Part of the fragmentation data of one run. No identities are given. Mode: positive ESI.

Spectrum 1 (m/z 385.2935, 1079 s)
99.0426:25 148.9604:31 156.0770:22 196.0348:16 223.0683:25 227.1528:23 326.1903:18 368.2108:21 385.2915:999

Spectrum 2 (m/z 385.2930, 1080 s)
86.0956:16 142.9368:23 147.0768:22 181.0206:19 181.0861:29 199.0397:17 250.9970:15 252.9771:16 283.1371:20 385.2922:999

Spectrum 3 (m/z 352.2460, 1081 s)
81.0180:999 94.0259:83 99.0306:69 113.0781:69 122.0581:107 136.0714:75 150.0900:93 165.1135:229 194.1173:345 195.1222:91

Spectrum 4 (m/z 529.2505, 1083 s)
124.9380:164 132.0450:79 136.0614:99 142.9461:66 144.0799:110 194.9992:92 198.9745:999 216.9836:172 446.3442:68 529.2518:737

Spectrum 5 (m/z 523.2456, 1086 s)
71.0482:71 90.0294:105 121.1002:68 182.0992:75 192.0837:71 193.9629:68 197.0807:82 235.1005:66 376.9341:105 523.2460:999

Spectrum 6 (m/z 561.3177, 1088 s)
107.0858:61 121.1033:59 220.9452:49 235.1697:56 267.1005:64 307.9181:48 342.1242:49 409.0200:57 448.3098:48 561.3194:999

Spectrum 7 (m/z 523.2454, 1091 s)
159.1184:113 165.1133:154 177.0472:110 194.1158:386 213.0965:116 226.1613:148 252.9724:105 310.1985:131 386.1852:110 523.2470:999

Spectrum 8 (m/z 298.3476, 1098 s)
57.0705:152 95.0489:149 158.0959:131 158.1139:177 184.8633:121 214.0782:118 216.9825:121 223.1008:128 268.1381:134 298.3496:999

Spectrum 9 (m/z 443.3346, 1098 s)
73.0446:98 92.0588:86 128.9535:89 158.9667:72 171.0698:69 188.0430:72 269.1510:79 343.1915:117 385.1755:91 443.3346:999

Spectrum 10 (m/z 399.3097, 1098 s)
81.0202:76 94.0248:65 140.9158:96 162.0519:76 186.0929:62 234.8984:71 279.1244:85 286.2546:91 314.1048:62 399.3075:999

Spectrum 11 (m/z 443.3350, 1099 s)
69.0730:88 70.0645:98 80.9478:76 109.1030:123 131.0888:79 245.1322:76 261.1425:135 282.1404:72 365.0653:110 443.3359:999

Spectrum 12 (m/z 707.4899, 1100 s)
85.1006:112 106.9541:126 133.9916:123 164.9197:157 166.1231:95 172.9278:95 179.1428:98 555.1262:101 597.4833:101 707.4881:999

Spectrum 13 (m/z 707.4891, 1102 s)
93.0689:132 124.9382:81 149.9940:96 199.0930:102 242.9252:99 312.0420:99 378.3243:114 379.2459:257 533.7781:108 707.4883:999

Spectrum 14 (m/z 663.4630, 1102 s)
70.0660:95 90.9750:56 95.0843:86 100.0558:93 197.0879:72 256.1223:60 336.2277:54 473.2622:54 489.5923:61 663.4634:999

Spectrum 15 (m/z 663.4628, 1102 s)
89.0637:98 121.0126:65 194.1125:123 197.0832:53 208.9004:51 211.1083:53 214.0076:53 239.9843:63 310.2267:51 663.4645:999

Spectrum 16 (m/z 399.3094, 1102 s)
80.9482:91 81.0194:185 136.9306:70 150.0896:91 191.1510:123 207.1032:82 253.1592:129 265.1107:91 282.1330:76 399.3069:999

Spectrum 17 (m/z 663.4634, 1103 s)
89.0595:75 100.9891:58 135.0076:55 136.0600:73 165.1143:58 184.0713:72 435.1845:45 472.1115:57 643.3920:68 663.4625:999

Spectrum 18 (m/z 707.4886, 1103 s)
119.0481:92 128.9578:125 147.1166:92 165.0903:128 194.1118:117 273.2198:103 377.3005:100 380.2423:125 531.3633:94 707.4911:999

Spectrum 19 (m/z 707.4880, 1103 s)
82.9443:77 90.9762:101 101.0325:82 216.9222:98 226.9496:88 262.9002:88 284.9062:80 376.3136:88 661.3670:80 707.4861:999

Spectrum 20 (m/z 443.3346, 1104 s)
80.9457:37 184.2143:42 192.1163:19 272.0682:41 370.2278:46 385.1878:22 399.0724:32 417.2644:25 425.3067:47 443.3345:999

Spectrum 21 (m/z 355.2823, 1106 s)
61.0104:301 62.0095:93 90.9763:113 97.0483:61 99.0628:172 101.0418:179 113.0786:172 127.0924:72 128.0988:68 355.2831:999

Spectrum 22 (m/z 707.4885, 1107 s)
90.9766:164 162.9415:65 183.1860:40 201.1277:46 279.1165:46 314.9664:57 542.2289:41 547.4602:44 672.4282:49 707.4877:999

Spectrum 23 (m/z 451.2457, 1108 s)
96.9997:157 103.8922:63 379.1742:63 384.2485:388 385.1769:137 415.2305:63 436.2190:98 451.2439:999

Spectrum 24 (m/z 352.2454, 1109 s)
61.0101:169 81.0180:999 90.9768:109 94.0266:134 109.1007:93 122.0567:105 136.0681:84 150.0894:192 194.1159:700 219.1021:87

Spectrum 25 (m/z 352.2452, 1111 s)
61.0114:162 80.9471:126 81.0182:999 90.9748:116 94.0261:213 150.0912:194 166.1167:129 192.1037:148 194.1152:684 210.1076:162

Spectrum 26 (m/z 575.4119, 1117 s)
69.0698:79 139.1143:112 140.0450:59 219.0580:69 254.9422:98 309.2531:69 541.8512:73 548.3747:61 573.6149:61 575.4132:999

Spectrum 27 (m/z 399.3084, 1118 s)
55.0165:77 81.0172:203 86.0952:46 89.0597:60 96.0107:65 183.0692:52 235.0913:51 261.1273:45 328.1602:50 399.3086:999

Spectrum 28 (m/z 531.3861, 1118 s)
55.0536:66 69.0709:115 119.0889:64 195.0036:653 198.9763:108 269.0428:66 329.1360:64 339.2879:217 438.2072:64 531.3865:999

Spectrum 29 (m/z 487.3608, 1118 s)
85.1003:63 89.0206:65 90.9793:70 115.0246:72 156.9549:65 176.0647:60 179.1780:59 226.9481:103 314.2836:70 487.3609:999

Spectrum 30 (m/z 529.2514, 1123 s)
57.0688:185 120.9655:111 124.9403:135 198.9749:999 249.1846:127 331.2852:103 339.2924:103 437.2025:718 438.2046:170 529.2502:588

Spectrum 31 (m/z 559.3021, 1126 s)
105.0677:61 145.0616:47 164.9451:37 220.9289:30 288.9252:36 334.2505:42 376.9593:21 398.3739:30 435.8805:24 559.3007:999

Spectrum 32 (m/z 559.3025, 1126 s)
90.9761:83 95.0857:44 128.0630:48 141.0711:44 160.0863:78 231.0994:56 286.9092:44 362.9245:36 544.2796:51 559.3038:999

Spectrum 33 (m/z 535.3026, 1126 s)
69.0691:29 71.0891:15 80.9465:14 176.9947:14 193.0424:17 195.0022:126 339.2874:23 477.2586:17 517.2962:25 535.3022:999

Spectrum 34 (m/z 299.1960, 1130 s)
58.0666:153 74.0963:255 79.0542:329 89.0603:216 96.0913:210 100.1098:193 122.1058:176 162.0512:261 173.0780:176 299.1966:999

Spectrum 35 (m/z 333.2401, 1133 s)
80.9458:102 82.9440:195 85.9974:106 98.9863:99 158.9109:74 164.9293:86 201.1258:86 265.1469:74 275.1641:74 333.2412:999

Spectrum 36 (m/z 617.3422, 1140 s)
82.9443:124 136.0567:127 216.9290:111 222.9083:101 224.9402:120 226.9541:124 329.2745:105 352.2510:114 519.3224:130 617.3428:999

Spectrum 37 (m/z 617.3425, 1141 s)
45.0315:83 86.1069:87 89.0605:104 97.0858:96 299.2182:87 317.0816:94 534.2933:85 573.3180:106 615.3259:98 617.3428:999

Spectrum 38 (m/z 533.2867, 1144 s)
56.0578:62 107.0828:48 158.9644:45 195.0024:100 262.9185:61 404.3302:49 489.2984:45 490.2373:45 531.3912:159 533.2852:999

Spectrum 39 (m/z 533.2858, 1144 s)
90.9773:133 123.1158:61 135.0024:55 140.0305:116 185.0713:95 226.9468:78 310.2127:76 448.3938:76 531.3858:299 533.2859:999

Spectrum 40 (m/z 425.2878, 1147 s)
96.9223:88 99.0805:64 130.0643:217 189.0138:59 194.1204:47 249.1324:43 281.1075:45 301.1399:57 423.3362:208 425.2885:999

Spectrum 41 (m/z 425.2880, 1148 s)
55.0541:145 125.0592:77 130.0643:249 179.1029:69 184.9849:84 213.1488:71 220.2103:57 282.2177:71 423.3389:40 425.2876:999

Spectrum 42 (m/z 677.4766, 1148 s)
89.0595:84 90.9791:136 145.0903:79 158.9641:75 185.1283:75 224.9427:75 226.9516:95 367.2611:79 675.3770:79 677.4788:999

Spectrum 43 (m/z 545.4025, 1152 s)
86.0965:43 111.0428:37 156.9590:50 171.1146:35 186.1271:49 190.1059:31 330.2075:40 367.2821:35 411.2067:46 545.4021:999

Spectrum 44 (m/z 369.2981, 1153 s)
67.0533:110 96.9254:79 104.0704:95 134.0318:77 176.0303:73 233.0426:66 285.8333:77 307.6776:99 340.1469:66 369.2974:999

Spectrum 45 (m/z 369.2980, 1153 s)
93.0701:54 96.9939:85 104.0700:62 106.0472:72 123.1157:56 159.0698:85 180.0727:42 298.7061:75 325.1646:51 369.2974:999

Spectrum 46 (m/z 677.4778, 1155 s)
90.9758:153 132.0904:104 167.0653:111 175.0365:99 200.9535:160 218.0552:94 268.9656:101 556.8926:101 629.4423:113 677.4773:999

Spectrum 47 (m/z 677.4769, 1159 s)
90.9763:44 106.9540:60 127.0371:42 145.0676:44 146.0596:49 183.1392:64 200.9524:51 278.8892:44 542.1240:47 677.4794:999

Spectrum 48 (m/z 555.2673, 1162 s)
90.9758:145 124.9381:216 133.0885:65 142.9485:71 186.1331:84 198.9747:999 224.9444:63 463.2215:449 464.2239:137 555.2653:856

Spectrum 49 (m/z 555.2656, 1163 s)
89.0602:81 124.9357:184 158.9634:95 198.9751:999 216.9220:82 413.2152:61 463.2194:620 464.2206:85 516.0518:69 555.2676:996

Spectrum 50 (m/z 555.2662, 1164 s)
62.9818:54 89.0584:79 124.9385:108 133.0858:75 198.9743:684 226.9502:83 263.0863:56 463.2208:536 464.2223:128 555.2664:999

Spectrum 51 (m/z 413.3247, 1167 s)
95.0866:33 117.1154:71 131.0855:43 298.9091:31 307.2626:41 319.2256:76 344.1766:65 355.7087:104 413.3223:999

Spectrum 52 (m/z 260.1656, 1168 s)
104.0472:74 146.0599:502 147.0674:130 167.0737:70 175.0644:205 176.0678:105 188.0707:304 189.0782:81 200.9523:83 260.1669:999

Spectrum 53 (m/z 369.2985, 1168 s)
99.0830:68 135.1167:62 174.9363:62 177.0925:65 178.0934:62 212.1432:62 254.0749:127 329.1385:96 332.1877:55 369.2964:999

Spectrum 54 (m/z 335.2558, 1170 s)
72.0795:78 142.0742:80 163.0705:68 196.1028:44 210.9533:116 223.0920:62 277.1013:46 277.1488:68 301.1672:40 335.2587:999

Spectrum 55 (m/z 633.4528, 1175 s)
55.0547:62 58.0362:78 81.0688:134 90.9774:157 158.9637:131 165.1150:94 226.9493:202 493.3911:78 589.3463:58 633.4536:999

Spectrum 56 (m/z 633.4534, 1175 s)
90.9765:59 95.0854:87 156.9561:79 165.1120:125 194.1140:180 222.1793:75 226.9533:186 292.9377:85 493.3917:67 633.4531:999

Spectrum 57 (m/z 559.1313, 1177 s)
82.9459:43 123.0796:45 133.1040:44 175.0387:45 220.0701:36 224.0666:30 318.1873:27 388.3008:34 465.2238:28 559.1297:999

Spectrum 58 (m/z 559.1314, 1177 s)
69.0702:29 73.0472:35 74.0447:29 82.9445:27 90.9763:25 207.0333:19 216.9203:25 223.0650:19 299.0806:21 559.1313:999

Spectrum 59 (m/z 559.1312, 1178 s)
73.0517:21 90.9771:20 158.9619:22 207.0327:23 218.9176:19 225.0649:17 226.9491:23 545.3359:17 557.5837:19 559.1302:999

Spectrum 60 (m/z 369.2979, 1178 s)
73.0474:254 123.0417:80 159.0648:108 172.0773:89 176.0685:69 180.9826:69 205.0142:71 267.0017:137 341.7087:76 369.2961:999

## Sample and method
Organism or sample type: Pseudomonas aeruginosa
Mass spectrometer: timsTOF Pro
Study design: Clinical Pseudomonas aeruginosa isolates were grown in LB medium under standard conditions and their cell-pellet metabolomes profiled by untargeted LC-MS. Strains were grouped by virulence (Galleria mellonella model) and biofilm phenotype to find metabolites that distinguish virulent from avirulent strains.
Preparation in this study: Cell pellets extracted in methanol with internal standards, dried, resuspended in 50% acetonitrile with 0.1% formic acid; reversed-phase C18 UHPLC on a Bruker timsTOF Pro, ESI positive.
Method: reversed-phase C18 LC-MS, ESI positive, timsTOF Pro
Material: bacterial cell pellet
Strain: isolate F2059
Time: grown to OD600 about 2
Extract: methanol
Medium: LB medium
Data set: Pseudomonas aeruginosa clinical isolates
